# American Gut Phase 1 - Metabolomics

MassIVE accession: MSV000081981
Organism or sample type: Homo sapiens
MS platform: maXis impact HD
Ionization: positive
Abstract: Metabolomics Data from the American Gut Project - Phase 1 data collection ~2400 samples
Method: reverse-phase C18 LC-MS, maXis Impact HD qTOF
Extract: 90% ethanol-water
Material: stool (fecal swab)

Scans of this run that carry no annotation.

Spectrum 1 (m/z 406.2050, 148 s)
87.0992 9
118.9339 10
120.0762 11
123.0495 8
159.0944 9
295.1344 10
305.1610 10
385.1581 9
404.2112 12
406.2056 100

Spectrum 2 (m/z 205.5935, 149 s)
126.0434 9
139.0528 26
145.0144 7
148.0590 8
161.0644 51
163.0293 19
181.0356 11
183.0785 100
184.0827 7
189.0447 13

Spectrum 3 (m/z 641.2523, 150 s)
89.0592 16
133.0853 21
156.0115 13
177.1129 11
271.0324 14
371.2276 100
372.2324 17

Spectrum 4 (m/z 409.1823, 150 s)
349.1843 7
407.1898 72
409.1836 100

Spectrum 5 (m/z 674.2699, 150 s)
207.0567 8
233.0692 7
251.0822 10
277.0951 13
304.1651 20
365.1488 5
409.1748 100
410.1783 17
411.1812 6
674.2708 31

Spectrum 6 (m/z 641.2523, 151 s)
89.0588 13
133.0855 21
156.0117 10
177.1125 9
271.0322 11
371.2282 100
372.2307 17
373.2341 4

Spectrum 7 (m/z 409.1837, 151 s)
349.1845 10
407.1890 100
409.1861 20

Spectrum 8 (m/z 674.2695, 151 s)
163.0265 6
207.0542 9
233.0693 11
251.0789 19
287.1380 7
304.1651 18
365.1497 12
409.1754 100
410.1749 18
674.2665 26

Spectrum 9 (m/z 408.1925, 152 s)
349.1837 50
350.1854 7
408.1930 100

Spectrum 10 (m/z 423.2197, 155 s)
95.0638 6
136.0734 8
180.0498 6
252.1245 8
265.1181 12
352.1398 6
363.1642 7
421.1661 81
421.2332 7
423.2197 100

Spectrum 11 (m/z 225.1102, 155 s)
81.0696 10
95.0840 12
128.0682 8
150.0932 8
165.0534 10
165.0800 7
169.9785 7
205.1084 12
207.0993 9
225.1102 100

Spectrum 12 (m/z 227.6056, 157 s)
139.0518 22
145.0169 13
161.0647 47
163.0275 23
174.0712 17
181.0382 17
183.0778 47
189.0442 17
205.0916 100
207.0538 33
